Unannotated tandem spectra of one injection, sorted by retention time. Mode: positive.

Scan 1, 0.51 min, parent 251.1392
89.037 54
104.050 61
117.032 118
120.082 156
121.087 51
123.045 71
135.045 338
145.029 299
163.038 999
194.046 56

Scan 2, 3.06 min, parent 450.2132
151.038 194
195.066 999
196.069 105
391.141 42

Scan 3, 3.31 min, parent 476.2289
145.027 69
177.055 242
221.082 999
222.083 130
417.155 71

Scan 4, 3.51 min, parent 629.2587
145.050 56
221.127 43
247.106 45
303.051 999
304.052 161
465.101 166

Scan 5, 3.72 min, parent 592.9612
86.096 147
130.085 122
133.061 84
136.075 999
137.078 91
138.088 61
141.066 40
147.043 45
157.098 75
167.085 41
175.107 91
185.093 96
187.073 53
187.144 91
201.125 44
203.100 115
215.137 64
249.159 426
250.163 77
273.219 82
277.152 68
298.181 83
300.152 41
303.045 41
318.142 41
410.317 50
428.310 105
590.375 48

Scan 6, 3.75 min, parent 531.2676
86.096 176
110.072 93
130.085 179
136.075 999
137.078 114
157.097 42
175.106 168
185.093 96
187.072 50
187.144 138
188.144 37
191.142 113
195.085 64
197.127 51
203.101 98
209.153 116
249.159 341
250.163 67
251.095 71
264.102 37
272.158 34
277.153 55
298.180 60
300.155 46
355.190 41
401.160 42
458.175 43
500.735 51

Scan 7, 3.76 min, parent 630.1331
85.026 72
136.081 70
147.068 64
203.021 68
219.017 133
237.031 82
303.007 57
303.049 789
304.052 74
324.028 183
325.031 257
331.101 999
332.105 111
334.062 178
365.074 80
377.016 191
385.140 56
395.028 209
396.025 96
419.024 92
430.334 57
487.079 123
503.044 83
521.058 57
536.765 191
592.384 59
617.791 130

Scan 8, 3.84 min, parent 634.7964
70.066 55
145.051 132
273.222 59
430.339 81
457.199 248
457.707 163
458.207 75
535.759 999
536.265 529
536.763 284
537.268 123
544.774 94
545.274 86
557.256 57
592.398 59
610.396 131
616.792 155
617.284 170
617.790 84
625.791 174
626.293 140
626.804 79
633.159 64

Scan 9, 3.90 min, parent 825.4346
169.098 59
185.129 39
203.054 50
300.157 129
301.161 35
324.157 33
355.162 31
358.200 133
371.192 61
425.209 50
440.248 39
455.251 999
456.253 306
457.255 42
468.246 95
526.291 63
825.436 181

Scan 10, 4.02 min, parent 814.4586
255.211 47
435.275 56
545.348 70
546.352 24
574.375 203
575.377 74
592.385 184
593.388 66
634.396 123
635.399 50
652.405 51
754.438 765
755.442 337
756.444 84
796.447 23
814.459 999

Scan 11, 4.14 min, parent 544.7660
85.028 43
91.037 34
115.037 64
133.051 49
145.050 152
147.115 35
161.132 123
163.059 58
228.135 36
255.210 95
273.225 79
430.331 190
431.334 53
435.275 31
448.343 121
449.349 61
457.205 486
457.710 265
458.208 91
526.754 45
527.252 39
527.757 59
528.267 44
535.762 999
536.263 602
536.766 182
537.263 68
544.768 70

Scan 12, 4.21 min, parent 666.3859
145.097 39
147.114 40
163.078 44
179.069 102
192.104 73
193.086 49
196.096 68
210.113 122
255.210 537
256.217 124
273.222 169
383.296 41
412.329 40
430.328 50
435.273 317
436.279 137
444.305 43
577.343 84
588.355 46
592.381 79
606.366 882
607.369 445
608.367 51
622.030 999
623.036 104
648.378 127
650.377 58
666.388 600

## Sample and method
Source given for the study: food metagenome
MS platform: maXis
This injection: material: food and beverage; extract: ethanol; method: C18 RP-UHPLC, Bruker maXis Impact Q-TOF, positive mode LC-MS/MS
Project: Global Foodomics dataset 3500
